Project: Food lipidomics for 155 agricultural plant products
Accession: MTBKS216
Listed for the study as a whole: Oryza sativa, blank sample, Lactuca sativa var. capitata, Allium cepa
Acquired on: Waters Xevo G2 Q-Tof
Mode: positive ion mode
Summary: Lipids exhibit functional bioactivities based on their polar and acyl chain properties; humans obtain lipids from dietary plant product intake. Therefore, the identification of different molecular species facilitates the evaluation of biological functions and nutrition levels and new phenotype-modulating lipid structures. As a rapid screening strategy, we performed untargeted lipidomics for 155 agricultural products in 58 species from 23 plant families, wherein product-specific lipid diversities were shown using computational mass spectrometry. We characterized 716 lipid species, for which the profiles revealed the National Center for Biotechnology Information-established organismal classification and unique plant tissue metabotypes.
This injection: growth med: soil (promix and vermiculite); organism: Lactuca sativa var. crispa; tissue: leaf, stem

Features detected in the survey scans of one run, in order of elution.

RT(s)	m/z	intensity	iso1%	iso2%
506	976.826	8.5e2	-	-
506	890.801	8.5e2	-	-
506	973.854	6.3e2	-	-
506	149.021	6.2e2	-	-
506	978.840	5.3e2	-	-
506	1205.339	4.4e2	-	-
506	1084.721	3.3e2	-	-
507	810.761	1.0e3	-	-
507	1083.740	7.2e2	-	-
507	695.490	6.3e2	-	-
507	1202.305	5.0e2	-	-
507	835.775	4.0e2	78	-
507	782.576	3.6e2	-	-
507	391.284	1.3e3	-	-
507	775.715	8.0e2	-	-
507	999.804	7.4e2	-	-
507	190.957	7.3e2	-	-
507	834.748	5.6e2	-	-
507	169.134	5.5e2	-	-
507	575.508	5.1e2	-	-
507	824.754	5.1e2	-	-
507	715.527	4.3e2	-	-
507	149.931	1.2e3	-	-
507	147.932	1.0e3	-	-
507	927.823	7.8e2	-	-
507	1085.721	4.7e2	-	-
507	912.815	4.2e2	72	-
507	689.477	3.2e2	-	-
508	977.817	1.1e3	-	-
508	695.461	6.7e2	-	-
508	854.726	4.4e2	-	-
508	692.520	4.3e2	-	-
508	774.704	1.2e3	-	-
508	170.132	9.8e2	-	-
508	891.804	8.4e2	-	-
508	918.816	8.4e2	-	-
508	977.845	5.7e2	-	-
508	663.692	3.6e2	-	-
509	926.817	1.2e3	-	-
509	784.542	7.7e2	-	-
509	842.742	6.0e2	-	-
509	852.802	4.7e2	-	-
509	673.485	3.5e2	-	-
509	704.622	3.2e2	-	-
509	169.133	5.5e2	-	-
509	410.379	4.3e2	-	-
509	870.690	3.8e2	-	-
510	808.774	1.1e3	-	-
510	853.719	1.1e3	-	-
510	904.784	6.8e2	-	-
510	662.669	3.8e2	-	-
510	878.833	5.9e2	-	-
510	966.835	4.8e2	-	-
510	964.860	4.6e2	-	-
510	129.099	4.0e2	-	-
510	782.765	3.8e2	-	-
510	149.019	3.4e2	-	-
511	762.705	1.0e3	-	-
511	992.848	5.8e2	-	-
511	892.794	5.2e2	-	-
511	356.353	4.0e2	-	-
512	810.774	1.0e3	-	-
512	545.517	5.6e2	-	-
512	111.090	4.1e2	-	-
512	927.806	3.3e2	-	-
512	924.795	1.5e3	-	-
512	873.578	5.1e2	-	-
512	782.746	4.5e2	-	-
512	170.129	1.0e3	-	-
512	641.615	8.1e2	-	-
512	545.503	8.1e2	-	-
512	811.752	7.9e2	-	-
512	853.694	7.0e2	-	-
512	877.785	6.8e2	-	-
512	190.959	6.8e2	-	-
512	991.855	5.0e2	92	-
512	1020.871	4.8e2	-	-
512	990.871	4.0e2	-	-
513	710.470	3.2e2	-	-
513	915.804	1.4e3	-	-
513	674.605	8.2e2	-	-
513	704.636	8.0e2	43	-
513	808.539	5.8e2	-	-
513	392.288	5.3e2	-	-
513	171.149	4.2e2	-	-
513	894.553	3.9e2	-	-
513	878.801	3.6e2	-	-
513	892.820	3.5e2	-	-
513	918.834	3.2e2	-	-
514	615.590	8.9e2	-	-
514	634.620	8.2e2	-	-
514	669.614	6.8e2	-	-
514	727.670	5.8e2	-	-
514	673.468	3.5e2	-	-
514	615.615	1.4e3	-	-
514	616.610	1.1e3	-	-
514	713.484	5.2e2	-	-
514	916.812	1.1e3	-	-
514	688.675	6.3e2	-	-
514	715.519	6.2e2	-	-
514	599.496	4.6e2	-	-
514	877.800	7.9e2	-	-
514	812.747	4.1e2	-	-
514	695.475	4.0e2	-	-
514	642.631	3.4e2	-	-
515	808.553	5.8e2	-	-
515	852.767	5.3e2	-	-
515	728.681	5.0e2	-	-
515	688.634	4.6e2	-	-
515	889.777	4.2e2	-	-
515	1521.311	3.2e2	-	-
515	575.503	9.4e2	-	-
515	872.562	6.8e2	-	-
515	888.786	5.3e2	-	-
515	853.697	3.8e2	-	-
515	836.770	1.3e3	57	-
515	758.569	9.9e2	-	-
515	713.493	7.4e2	-	-
515	984.858	5.8e2	-	-
515	829.708	5.4e2	-	-
515	952.844	4.5e2	-	-
515	1522.346	3.8e2	49	-
515	241.204	3.7e2	-	-
515	704.621	6.1e2	-	-
515	894.545	4.8e2	-	-
515	783.577	3.6e2	-	-
516	188.956	6.9e2	-	-
516	893.554	5.1e2	-	-
516	812.732	4.4e2	-	-
516	576.507	4.3e2	-	-
516	842.719	3.8e2	-	-
516	674.595	1.4e3	-	-
516	872.577	1.3e3	24	-
516	715.510	7.0e2	-	-
516	697.479	6.1e2	-	-
516	688.501	5.4e2	-	-
516	781.496	4.0e2	-	-
516	167.037	3.8e2	-	-
516	659.627	3.8e2	-	-
516	894.533	3.6e2	-	-
516	736.713	3.4e2	-	-
516	732.665	6.9e2	-	-
516	170.133	5.5e2	-	-
516	976.823	3.6e2	-	-
517	536.440	1.6e3	-	-
517	837.755	8.1e2	-	-
517	862.774	7.3e2	-	-
517	695.464	6.4e2	-	-
517	842.736	4.5e2	-	-
517	396.350	4.5e2	-	-
517	1037.879	3.4e2	-	-
517	838.776	3.4e2	-	-
517	658.664	5.1e2	-	-
517	890.778	4.8e2	-	-
517	752.740	4.6e2	-	-
517	959.830	4.6e2	-	-
517	906.753	3.9e2	-	-
518	942.846	1.6e3	45	22
518	396.374	1.2e3	-	-
518	190.958	9.7e2	-	-
518	1035.868	9.2e2	-	-
518	169.135	5.6e2	-	-
518	627.577	4.2e2	-	-
519	941.843	1.2e3	-	-
519	1036.892	4.1e2	-	-
519	784.534	3.6e2	-	-
520	941.826	1.5e3	-	-
520	842.753	4.6e2	-	-
520	695.573	3.4e2	-	-
520	872.645	3.3e2	-	-
520	905.760	5.3e2	-	-
520	711.687	4.0e2	-	-
521	705.646	9.5e2	-	-
521	1016.885	4.6e2	-	-
521	905.768	5.4e2	-	-
521	756.549	4.0e2	-	-
521	815.784	3.2e2	-	-
522	872.589	9.4e2	-	-
522	659.639	4.6e2	-	-
522	831.708	4.0e2	-	-
522	719.449	3.8e2	-	-
522	928.828	6.0e2	-	-
522	732.673	4.4e2	-	-
522	682.662	3.8e2	-	-
522	1020.846	3.7e2	-	-
522	800.751	1.6e3	59	-
522	706.649	8.2e2	-	-
522	850.786	7.4e2	-	-
522	824.786	7.3e2	-	-
522	575.507	5.0e2	33	-
522	599.504	4.1e2	-	-
522	711.749	4.1e2	-	-
522	873.577	3.4e2	-	-
522	338.342	3.4e2	-	-
522	679.633	3.3e2	-	-
522	764.788	6.8e2	-	-
522	727.739	5.7e2	-	-
522	575.494	5.3e2	-	-
522	583.614	4.7e2	-	-
522	125.108	3.4e2	-	-
